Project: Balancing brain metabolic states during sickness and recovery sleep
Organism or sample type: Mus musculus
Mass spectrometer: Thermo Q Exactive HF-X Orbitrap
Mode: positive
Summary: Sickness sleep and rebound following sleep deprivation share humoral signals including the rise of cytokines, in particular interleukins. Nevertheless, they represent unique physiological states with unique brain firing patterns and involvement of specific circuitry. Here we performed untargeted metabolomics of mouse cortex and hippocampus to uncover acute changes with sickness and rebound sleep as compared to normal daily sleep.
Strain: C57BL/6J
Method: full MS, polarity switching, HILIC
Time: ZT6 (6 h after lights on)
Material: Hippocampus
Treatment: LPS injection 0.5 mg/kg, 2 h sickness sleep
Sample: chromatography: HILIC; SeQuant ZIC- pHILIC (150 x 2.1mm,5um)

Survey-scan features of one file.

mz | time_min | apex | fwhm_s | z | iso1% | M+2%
184.093 | 9.77 | 4.4e5 | 16 | - | - | -
423.078 | 9.77 | 3.1e5 | 6 | - | - | -
234.025 | 9.77 | 2.9e5 | 7 | - | - | -
615.153 | 9.79 | 1.2e6 | 8 | 1 | 16 | -
639.072 | 9.79 | 7.6e5 | 6 | - | - | -
239.031 | 9.79 | 5.0e5 | 8 | - | - | -
423.130 | 9.79 | 2.9e5 | 9 | - | - | -
450.018 | 9.81 | 1.8e6 | 9 | 1 | 13 | -
384.149 | 9.81 | 1.6e6 | 9 | 1 | 14 | -
324.058 | 9.81 | 1.4e6 | 9 | 1 | 13 | -
215.102 | 9.81 | 1.3e6 | 9 | 1 | 10 | -
506.013 | 9.81 | 1.0e6 | 8 | - | - | -
241.049 | 9.81 | 9.9e5 | 9 | - | - | -
282.118 | 9.81 | 6.9e5 | 11 | - | - | -
212.089 | 9.81 | 6.7e5 | 11 | - | - | -
198.076 | 9.81 | 4.6e5 | 9 | - | - | -
265.177 | 9.81 | 4.4e5 | 50 | - | - | -
560.089 | 9.81 | 3.4e5 | 5 | - | - | -
124.087 | 9.82 | 3.3e6 | 18 | - | - | -
855.065 | 9.82 | 2.2e6 | 7 | 1 | 26 | 8
639.123 | 9.82 | 4.1e5 | 11 | - | - | -
604.000 | 9.82 | 3.8e5 | 7 | - | - | -
136.062 | 9.84 | 3.3e6 | 13 | - | - | -
776.082 | 9.84 | 1.7e6 | 7 | 1 | 27 | -
235.092 | 9.84 | 1.7e6 | 9 | - | - | -
175.082 | 9.84 | 1.2e6 | 9 | - | - | -
697.100 | 9.84 | 7.6e5 | 6 | - | - | -
107.007 | 9.84 | 5.8e5 | 8 | - | - | -
353.061 | 9.84 | 4.4e5 | 5 | - | - | -
107.008 | 9.84 | 4.4e5 | 8 | - | - | -
214.091 | 9.86 | 4.2e6 | 159 | - | - | -
245.042 | 9.86 | 6.2e5 | 8 | - | - | -
217.082 | 9.86 | 5.8e5 | 8 | - | - | -
371.036 | 9.86 | 5.7e5 | 9 | - | - | -
611.011 | 9.86 | 3.9e5 | 6 | - | - | -
186.077 | 9.86 | 3.0e5 | 15 | - | - | -
490.073 | 9.88 | 6.1e6 | 6 | 1 | 11 | -
569.055 | 9.88 | 5.6e6 | 7 | 1 | 12 | 4
118.079 | 9.88 | 2.4e6 | 6 | - | - | -
250.093 | 9.88 | 1.6e6 | 7 | 1 | 8 | -
220.003 | 9.88 | 1.2e6 | 6 | - | - | -
298.096 | 9.88 | 7.5e5 | 8 | - | - | -
338.341 | 9.88 | 5.0e5 | 136 | - | - | -
591.036 | 9.88 | 2.8e5 | 5 | - | - | -
114.066 | 9.90 | 3.7e6 | 7 | - | - | -
710.074 | 9.90 | 1.3e6 | 6 | 1 | 24 | -
164.008 | 9.90 | 1.2e6 | 12 | - | - | -
631.092 | 9.90 | 1.0e6 | 6 | - | - | -
343.012 | 9.90 | 8.8e5 | 4 | - | - | -
278.124 | 9.90 | 8.2e5 | 10 | - | - | -
164.085 | 9.90 | 8.1e5 | 34 | - | - | -
466.020 | 9.90 | 6.0e5 | 4 | - | - | -
271.105 | 9.90 | 5.4e5 | 9 | - | - | -
194.084 | 9.92 | 5.4e6 | 42 | - | - | -
171.113 | 9.92 | 3.9e6 | 12 | - | - | -
124.087 | 9.92 | 3.0e6 | 10 | - | - | -
353.113 | 9.92 | 1.1e6 | 7 | - | - | -
180.087 | 9.92 | 5.3e5 | 9 | - | - | -
706.102 | 9.92 | 4.1e5 | 4 | - | - | -
184.053 | 9.92 | 3.5e5 | 12 | - | - | -
424.064 | 9.94 | 4.4e6 | 7 | 1 | 7 | -
148.060 | 9.94 | 2.6e6 | 13 | - | - | -
565.083 | 9.94 | 1.2e6 | 6 | - | - | -
422.978 | 9.94 | 7.3e5 | 6 | - | - | -
305.027 | 9.94 | 6.4e5 | 8 | - | - | -
221.077 | 9.94 | 4.7e5 | 15 | - | - | -
299.970 | 9.94 | 3.7e5 | 6 | - | - | -
545.986 | 9.96 | 1.9e6 | 6 | - | - | -
247.129 | 9.96 | 1.7e6 | 8 | 1 | 10 | -
589.028 | 9.96 | 6.6e5 | 6 | - | - | -
459.009 | 9.96 | 5.4e5 | 8 | - | - | -
448.009 | 9.96 | 3.4e5 | 4 | - | - | -
643.963 | 9.96 | 3.3e5 | 4 | - | - | -
98.984 | 9.97 | 5.5e6 | 3 | - | - | -
142.040 | 9.97 | 6.5e5 | 8 | - | - | -
379.936 | 9.97 | 6.1e5 | 17 | - | - | -
142.030 | 9.97 | 5.3e5 | 9 | - | - | -
502.944 | 9.99 | 2.8e6 | 7 | - | - | -
317.990 | 9.99 | 1.1e6 | 15 | - | - | -
465.077 | 9.99 | 5.9e5 | 9 | - | - | -
240.003 | 9.99 | 4.3e5 | 7 | - | - | -
459.902 | 10.01 | 5.1e6 | 10 | 1 | 4 | -
140.011 | 10.03 | 3.7e6 | 6 | - | - | -
116.011 | 10.03 | 2.0e6 | 10 | - | - | -
335.073 | 10.03 | 1.5e6 | 9 | 1 | 11 | -
443.942 | 10.03 | 4.6e5 | 11 | - | - | -
248.087 | 10.03 | 3.8e5 | 12 | - | - | -
294.937 | 10.03 | 3.4e5 | 7 | - | - | -
417.859 | 10.03 | 3.4e5 | 10 | - | - | -
679.801 | 10.03 | 3.3e5 | 10 | - | - | -
198.092 | 10.03 | 2.8e5 | 11 | - | - | -
97.028 | 10.05 | 1.0e6 | 10 | - | - | -
149.060 | 10.05 | 3.9e5 | 78 | - | - | -
198.102 | 10.05 | 2.9e5 | 10 | - | - | -
338.076 | 10.07 | 3.7e6 | 7 | 1 | 7 | -
114.066 | 10.07 | 3.4e6 | 9 | - | - | -
128.107 | 10.07 | 3.2e6 | 105 | - | - | -
81.033 | 10.07 | 1.7e6 | 10 | - | - | -
514.836 | 10.07 | 4.2e5 | 11 | - | - | -
399.904 | 10.07 | 3.6e5 | 9 | - | - | -
422.035 | 10.07 | 3.2e5 | 8 | - | - | -
85.028 | 10.07 | 3.0e5 | 11 | - | - | -
124.087 | 10.09 | 2.8e6 | 9 | - | - | -
400.900 | 10.09 | 1.2e6 | 10 | - | - | -
127.039 | 10.09 | 7.1e5 | 10 | - | - | -
181.071 | 10.09 | 7.1e5 | 9 | - | - | -
400.969 | 10.09 | 4.6e5 | 9 | - | - | -
636.759 | 10.09 | 3.5e5 | 10 | - | - | -
641.934 | 10.09 | 3.3e5 | 8 | - | - | -
274.948 | 10.11 | 1.0e6 | 12 | - | - | -
433.886 | 10.11 | 4.7e5 | 11 | - | - | -
414.883 | 10.11 | 4.1e5 | 13 | - | - | -
439.912 | 10.11 | 3.6e5 | 12 | - | - | -
556.793 | 10.11 | 3.3e5 | 11 | - | - | -
481.884 | 10.11 | 3.2e5 | 11 | - | - | -
380.910 | 10.11 | 2.8e5 | 7 | - | - | -
203.052 | 10.12 | 6.2e6 | 8 | 1 | 6 | -
336.894 | 10.12 | 1.9e6 | 15 | - | - | -
244.079 | 10.12 | 8.5e5 | 9 | - | - | -
383.115 | 10.12 | 8.5e5 | 8 | - | - | -
438.842 | 10.12 | 6.9e5 | 10 | - | - | -
120.966 | 10.12 | 3.9e5 | 13 | - | - | -
654.769 | 10.12 | 3.4e5 | 8 | - | - | -
198.075 | 10.12 | 3.2e5 | 10 | - | - | -
353.920 | 10.12 | 2.9e5 | 11 | - | - | -
257.089 | 10.12 | 2.8e5 | 9 | - | - | -
262.139 | 10.12 | 2.8e5 | 17 | - | - | -
171.113 | 10.14 | 4.0e6 | 17 | - | - | -
193.998 | 10.14 | 2.5e6 | 16 | - | - | -
216.086 | 10.14 | 1.4e6 | 8 | 1 | 13 | -
437.133 | 10.14 | 1.1e6 | 8 | 1 | 21 | -
256.927 | 10.14 | 1.1e6 | 19 | - | - | -
212.120 | 10.14 | 5.9e5 | 21 | - | - | -
494.847 | 10.14 | 4.9e5 | 10 | - | - | -
205.082 | 10.14 | 3.5e5 | 9 | - | - | -
285.121 | 10.16 | 1.2e6 | 15 | - | - | -
243.026 | 10.16 | 8.2e5 | 8 | - | - | -
278.063 | 10.16 | 7.7e5 | 8 | - | - | -
261.037 | 10.16 | 6.4e5 | 9 | - | - | -
402.056 | 10.16 | 5.3e5 | 8 | - | - | -
389.131 | 10.16 | 3.7e5 | 10 | - | - | -
109.028 | 10.18 | 1.8e6 | 16 | - | - | -
283.018 | 10.18 | 7.6e5 | 8 | - | - | -
316.904 | 10.18 | 4.9e5 | 28 | - | - | -
358.875 | 10.18 | 2.9e5 | 20 | - | - | -
482.197 | 10.20 | 4.0e5 | 10 | - | - | -
239.139 | 10.22 | 3.0e6 | 391 | - | - | -
144.102 | 10.22 | 3.0e6 | 6 | 1 | 7 | -
124.087 | 10.22 | 2.8e6 | 11 | - | - | -
132.102 | 10.22 | 2.1e6 | 90 | - | - | -
562.154 | 10.22 | 1.6e6 | 8 | 1 | 20 | -
84.081 | 10.22 | 3.8e5 | 8 | - | - | -
152.055 | 10.22 | 3.8e5 | 8 | - | - | -
112.050 | 10.24 | 4.2e6 | 9 | 1 | 4 | -
346.040 | 10.25 | 1.1e6 | 10 | 1 | 10 | -
219.134 | 10.25 | 6.3e5 | 8 | - | - | -
469.049 | 10.25 | 4.8e5 | 8 | - | - | -
116.107 | 10.25 | 4.6e5 | 16 | - | - | -
588.086 | 10.25 | 4.1e5 | 8 | - | - | -
268.102 | 10.27 | 1.4e6 | 11 | 1 | 10 | -
623.031 | 10.27 | 4.9e5 | 9 | - | - | -
507.034 | 10.27 | 2.8e5 | 8 | - | - | -
88.021 | 10.29 | 5.1e5 | 10 | - | - | -
134.027 | 10.29 | 4.2e5 | 8 | - | - | -
245.056 | 10.31 | 4.3e5 | 10 | - | - | -
132.077 | 10.33 | 3.1e6 | 147 | - | - | -
191.066 | 10.33 | 1.5e6 | 9 | - | - | -
219.005 | 10.35 | 1.1e6 | 9 | - | - | -
243.026 | 10.35 | 7.8e5 | 17 | - | - | -
237.016 | 10.35 | 7.3e5 | 7 | - | - | -
273.037 | 10.35 | 4.2e5 | 12 | - | - | -
313.029 | 10.35 | 3.4e5 | 9 | - | - | -
303.047 | 10.39 | 1.8e6 | 8 | 1 | 10 | -
176.961 | 10.39 | 1.8e6 | 25 | - | - | -
343.040 | 10.39 | 3.7e5 | 8 | - | - | -
97.028 | 10.41 | 7.6e5 | 6 | - | - | -
122.081 | 10.44 | 3.4e6 | 89 | - | - | -
584.088 | 10.44 | 2.5e6 | 9 | 1 | 17 | 4
426.991 | 10.44 | 7.0e5 | 12 | - | - | -
665.038 | 10.44 | 3.5e5 | 8 | - | - | -
589.043 | 10.46 | 9.2e5 | 9 | 1 | 20 | -
580.973 | 10.46 | 9.0e5 | 9 | - | - | -
502.986 | 10.46 | 5.2e5 | 10 | - | - | -
212.089 | 10.46 | 5.1e5 | 25 | - | - | -
291.129 | 10.48 | 4.5e6 | 8 | 1 | 9 | -
114.066 | 10.48 | 3.5e6 | 36 | - | - | -
262.050 | 10.48 | 3.9e5 | 28 | - | - | -
346.125 | 10.52 | 7.6e5 | 8 | - | - | -
508.002 | 10.54 | 5.9e6 | 8 | 1 | 10 | 3
427.095 | 10.54 | 1.5e6 | 8 | 1 | 11 | -
529.984 | 10.54 | 4.3e5 | 9 | - | - | -
302.059 | 10.54 | 3.0e5 | 9 | - | - | -
147.076 | 10.56 | 2.8e6 | 16 | - | - | -
386.047 | 10.56 | 2.6e6 | 9 | 1 | 10 | -
727.122 | 10.56 | 2.0e6 | 7 | 1 | 21 | 5
422.035 | 10.56 | 1.2e6 | 11 | 1 | 9 | -
768.067 | 10.56 | 5.3e5 | 7 | 1 | 22 | -
365.062 | 10.56 | 4.6e5 | 8 | - | - | -
529.972 | 10.56 | 4.4e5 | 8 | - | - | -
562.011 | 10.56 | 4.2e5 | 11 | - | - | -
402.020 | 10.56 | 3.5e5 | 9 | - | - | -
871.060 | 10.56 | 3.5e5 | 7 | - | - | -
453.083 | 10.56 | 3.4e5 | 11 | - | - | -
91.015 | 10.56 | 3.2e5 | 8 | - | - | -
153.041 | 10.56 | 2.7e5 | 8 | - | - | -
132.102 | 10.57 | 2.1e6 | 11 | - | - | -
540.029 | 10.57 | 1.2e6 | 10 | 1 | 14 | -
442.042 | 10.57 | 6.1e5 | 9 | - | - | -
212.090 | 10.57 | 5.1e5 | 9 | - | - | -
522.008 | 10.57 | 3.7e5 | 11 | - | - | -
538.083 | 10.59 | 5.7e5 | 8 | 1 | 20 | -
212.098 | 10.63 | 1.1e6 | 5 | - | - | -
243.074 | 10.65 | 1.6e6 | 10 | 1 | 8 | -
242.642 | 10.67 | 2.4e6 | 10 | 2 | 16 | -
744.082 | 10.67 | 8.7e5 | 8 | 1 | 20 | -
372.544 | 10.67 | 7.7e5 | 8 | - | - | -
404.095 | 10.67 | 3.1e5 | 8 | - | - | -
107.085 | 10.67 | 3.0e5 | 81 | - | - | -
278.063 | 10.69 | 2.3e6 | 9 | 1 | 6 | -
127.039 | 10.69 | 5.5e5 | 9 | - | - | -
225.016 | 10.69 | 5.4e5 | 7 | - | - | -
190.050 | 10.69 | 4.6e5 | 82 | - | - | -
320.108 | 10.69 | 3.3e5 | 8 | - | - | -
283.019 | 10.71 | 2.1e6 | 7 | - | - | -
521.066 | 10.71 | 5.6e5 | 8 | - | - | -
234.077 | 10.71 | 5.2e5 | 36 | - | - | -
339.014 | 10.71 | 4.7e5 | 8 | - | - | -
205.118 | 10.73 | 6.5e5 | 7 | - | - | -
375.114 | 10.73 | 3.9e5 | 8 | - | - | -
458.982 | 10.73 | 3.4e5 | 8 | - | - | -
408.161 | 10.74 | 2.0e6 | 6 | - | - | -
343.053 | 10.74 | 1.5e6 | 5 | - | - | -
437.000 | 10.74 | 1.5e6 | 10 | 1 | 10 | -
205.002 | 10.74 | 5.0e5 | 8 | - | - | -
236.938 | 10.74 | 3.5e5 | 11 | - | - | -
263.087 | 10.76 | 2.0e6 | 8 | 1 | 12 | -
552.844 | 10.76 | 1.8e6 | 6 | - | - | -
102.055 | 10.76 | 1.6e6 | 7 | - | - | -
657.025 | 10.76 | 8.5e5 | 4 | - | - | -
394.891 | 10.76 | 7.5e5 | 4 | - | - | -
269.076 | 10.76 | 4.4e5 | 7 | - | - | -
404.025 | 10.76 | 4.3e5 | 6 | - | - | -
245.077 | 10.76 | 4.3e5 | 6 | - | - | -
254.948 | 10.76 | 3.8e5 | 12 | - | - | -
621.693 | 10.76 | 3.4e5 | 10 | - | - | -
214.927 | 10.76 | 3.1e5 | 9 | - | - | -
84.044 | 10.78 | 5.4e6 | 6 | - | - | -
287.087 | 10.78 | 1.8e6 | 8 | - | - | -
709.790 | 10.78 | 8.0e5 | 11 | - | - | -
76.273 | 10.78 | 7.7e5 | 7 | - | - | -
241.082 | 10.78 | 7.5e5 | 7 | - | - | -
76.274 | 10.78 | 5.6e5 | 7 | - | - | -
212.070 | 10.78 | 4.9e5 | 75 | - | - | -
306.095 | 10.78 | 4.9e5 | 4 | - | - | -
136.039 | 10.78 | 3.8e5 | 6 | - | - | -
151.096 | 10.78 | 3.3e5 | 77 | - | - | -
95.996 | 10.80 | 1.0e6 | 9 | - | - | -
187.000 | 10.82 | 7.9e5 | 7 | - | - | -
123.040 | 10.82 | 6.2e5 | 49 | - | - | -
220.182 | 10.82 | 4.0e5 | 40 | - | - | -
257.977 | 10.84 | 2.9e6 | 21 | - | - | -
239.967 | 10.84 | 2.6e6 | 17 | - | - | -
193.991 | 10.84 | 1.3e6 | 12 | - | - | -
621.568 | 10.84 | 9.8e5 | 9 | - | - | -
193.982 | 10.84 | 5.5e5 | 14 | - | - | -
79.021 | 10.84 | 5.1e5 | 88 | - | - | -
374.904 | 10.86 | 3.9e6 | 12 | 1 | 14 | 11
415.931 | 10.86 | 3.4e6 | 12 | 1 | 10 | 10
194.982 | 10.86 | 2.4e6 | 12 | - | - | -
392.915 | 10.86 | 1.9e6 | 11 | - | - | -
140.011 | 10.86 | 1.6e6 | 12 | - | - | -
710.076 | 10.86 | 1.6e6 | 16 | - | - | -
146.980 | 10.86 | 6.2e5 | 23 | - | - | -
195.123 | 10.86 | 5.2e5 | 16 | - | - | -
447.116 | 10.86 | 4.4e5 | 20 | - | - | -
172.097 | 10.86 | 4.1e5 | 34 | - | - | -
313.175 | 10.86 | 3.6e5 | 12 | - | - | -
153.091 | 10.86 | 2.9e5 | 18 | - | - | -
88.232 | 10.88 | 6.0e6 | 12 | - | - | -
550.868 | 10.88 | 5.6e6 | 11 | 1 | 17 | -
88.233 | 10.88 | 4.5e6 | 12 | - | - | -
95.997 | 10.88 | 2.2e6 | 14 | - | - | -
726.831 | 10.88 | 2.0e6 | 9 | - | - | -
194.995 | 10.88 | 1.6e6 | 14 | - | - | -
291.082 | 10.88 | 9.2e5 | 7 | - | - | -
721.889 | 10.88 | 8.9e5 | 7 | - | - | -
132.223 | 10.88 | 8.4e5 | 10 | - | - | -
897.853 | 10.88 | 7.0e5 | 10 | - | - | -
132.224 | 10.88 | 6.5e5 | 10 | - | - | -
902.795 | 10.88 | 5.6e5 | 10 | - | - | -
73.065 | 10.88 | 4.9e5 | 85 | - | - | -
108.081 | 10.88 | 4.7e5 | 7 | - | - | -
273.917 | 10.88 | 4.1e5 | 9 | - | - | -
271.960 | 10.88 | 4.0e5 | 9 | - | - | -
572.815 | 10.88 | 3.6e5 | 8 | - | - | -
710.650 | 10.88 | 3.0e5 | 7 | - | - | -
376.893 | 10.89 | 2.6e6 | 23 | - | - | -
709.933 | 10.89 | 1.5e6 | 9 | - | - | -
545.925 | 10.89 | 1.2e6 | 7 | - | - | -
621.318 | 10.89 | 1.1e6 | 15 | 2 | 59 | -
238.038 | 10.89 | 1.0e6 | 8 | - | - | -
585.816 | 10.89 | 7.0e5 | 8 | - | - | -
140.949 | 10.89 | 5.6e5 | 11 | - | - | -
450.879 | 10.89 | 5.4e5 | 9 | - | - | -
89.060 | 10.89 | 5.3e5 | 12 | - | - | -
78.317 | 10.89 | 4.1e5 | 10 | - | - | -
78.317 | 10.89 | 3.8e5 | 10 | - | - | -
80.973 | 10.89 | 3.6e5 | 9 | - | - | -
238.936 | 10.89 | 3.5e5 | 16 | - | - | -
241.964 | 10.89 | 3.3e5 | 20 | - | - | -
552.856 | 10.91 | 2.5e6 | 14 | - | - | -
177.014 | 10.91 | 1.0e6 | 11 | - | - | -
315.941 | 10.91 | 9.7e5 | 12 | - | - | -
352.877 | 10.91 | 9.1e5 | 21 | - | - | -
393.919 | 10.91 | 7.5e5 | 21 | - | - | -
308.081 | 10.91 | 7.4e5 | 9 | - | - | -
177.658 | 10.91 | 7.3e5 | 11 | - | - | -
728.821 | 10.91 | 6.9e5 | 12 | - | - | -
276.195 | 10.91 | 6.4e5 | 390 | - | - | -
409.852 | 10.91 | 5.9e5 | 12 | - | - | -
710.363 | 10.91 | 5.4e5 | 19 | - | - | -
200.991 | 10.91 | 5.1e5 | 14 | - | - | -
351.015 | 10.91 | 4.3e5 | 9 | - | - | -
251.046 | 10.91 | 4.1e5 | 35 | - | - | -
354.871 | 10.91 | 4.0e5 | 7 | - | - | -
193.214 | 10.91 | 3.6e5 | 7 | - | - | -
158.956 | 10.91 | 3.4e5 | 19 | - | - | -
352.918 | 10.93 | 1.6e6 | 17 | - | - | -
621.192 | 10.93 | 8.2e5 | 13 | 2 | 92 | -
352.965 | 10.93 | 4.7e5 | 11 | - | - | -
259.975 | 10.93 | 3.8e5 | 17 | - | - | -
581.810 | 10.93 | 3.2e5 | 9 | - | - | -
176.978 | 10.95 | 1.9e6 | 18 | - | - | -
176.985 | 10.95 | 1.8e6 | 11 | - | - | -
176.958 | 10.95 | 1.7e6 | 6 | - | - | -
613.158 | 10.95 | 1.2e6 | 10 | 1 | 38 | -
714.725 | 10.95 | 8.8e5 | 12 | - | - | -
193.984 | 10.95 | 6.8e5 | 17 | - | - | -
352.972 | 10.95 | 6.0e5 | 14 | - | - | -
352.898 | 10.95 | 5.5e5 | 17 | - | - | -
709.646 | 10.95 | 5.3e5 | 17 | - | - | -
314.944 | 10.95 | 5.3e5 | 22 | - | - | -
352.992 | 10.97 | 8.2e5 | 8 | - | - | -
195.004 | 10.97 | 3.6e5 | 9 | - | - | -
97.005 | 10.99 | 6.3e5 | 22 | - | - | -
621.443 | 11.01 | 1.9e6 | 7 | - | - | -
710.220 | 11.01 | 1.0e6 | 17 | - | - | -
164.067 | 11.01 | 3.0e5 | 19 | - | - | -
109.076 | 11.02 | 8.5e5 | 14 | - | - | -
119.090 | 11.02 | 4.2e5 | 21 | - | - | -
710.649 | 11.02 | 3.8e5 | 12 | - | - | -
193.949 | 11.02 | 2.9e5 | 18 | - | - | -
176.289 | 11.04 | 5.0e5 | 3 | - | - | -
106.050 | 11.04 | 2.9e5 | 29 | - | - | -
544.456 | 11.06 | 3.4e5 | 16 | - | - | -
260.197 | 11.08 | 3.5e6 | 11 | 1 | 13 | -
126.103 | 11.08 | 2.9e6 | 13 | - | - | -
263.087 | 11.08 | 1.2e6 | 8 | 1 | 16 | -
621.067 | 11.08 | 7.7e5 | 6 | - | - | -
538.162 | 11.08 | 3.7e5 | 17 | - | - | -
176.953 | 11.10 | 3.5e6 | 11 | - | - | -
212.100 | 11.10 | 5.1e5 | 21 | - | - | -
171.149 | 11.10 | 4.0e5 | 21 | - | - | -
176.991 | 11.12 | 3.9e6 | 7 | - | - | -
249.071 | 11.12 | 7.1e5 | 6 | - | - | -
259.966 | 11.12 | 4.8e5 | 98 | - | - | -
245.077 | 11.12 | 4.5e5 | 8 | - | - | -
124.087 | 11.15 | 2.7e6 | 60 | - | - | -
194.014 | 11.15 | 3.2e5 | 11 | - | - | -
176.289 | 11.15 | 3.2e5 | 19 | - | - | -
828.255 | 11.15 | 3.0e5 | 12 | - | - | -
714.641 | 11.17 | 6.0e5 | 7 | - | - | -
205.155 | 11.19 | 1.6e6 | 11 | - | - | -
621.568 | 11.21 | 9.0e5 | 6 | - | - | -
375.223 | 11.21 | 3.8e5 | 7 | - | - | -
659.901 | 11.21 | 3.8e5 | 9 | - | - | -
610.183 | 11.21 | 3.4e5 | 74 | - | - | -
135.101 | 11.23 | 3.1e6 | 84 | - | - | -
188.115 | 11.23 | 1.3e6 | 9 | 2 | 16 | -
194.020 | 11.23 | 1.2e6 | 44 | - | - | -
193.978 | 11.23 | 5.1e5 | 16 | - | - | -
111.044 | 11.23 | 3.4e5 | 7 | - | - | -
193.993 | 11.25 | 1.2e6 | 20 | - | - | -
714.474 | 11.25 | 5.2e5 | 10 | - | - | -
148.097 | 11.25 | 4.0e5 | 27 | - | - | -
212.071 | 11.25 | 3.9e5 | 37 | - | - | -
710.506 | 11.25 | 2.9e5 | 8 | - | - | -
176.977 | 11.27 | 1.3e6 | 21 | - | - | -
105.104 | 11.27 | 5.6e5 | 6 | - | - | -
212.089 | 11.27 | 5.5e5 | 11 | - | - | -
621.693 | 11.27 | 5.4e5 | 12 | - | - | -
612.765 | 11.27 | 4.4e5 | 8 | - | - | -
119.085 | 11.27 | 4.3e5 | 7 | - | - | -
194.003 | 11.30 | 1.2e6 | 27 | - | - | -
176.989 | 11.30 | 9.7e5 | 7 | - | - | -
167.106 | 11.30 | 3.0e5 | 54 | - | - | -
444.031 | 11.32 | 1.5e6 | 9 | - | - | -
779.700 | 11.32 | 3.5e5 | 9 | - | - | -
621.317 | 11.34 | 1.2e6 | 8 | - | - | -
621.569 | 11.34 | 6.5e5 | 18 | - | - | -
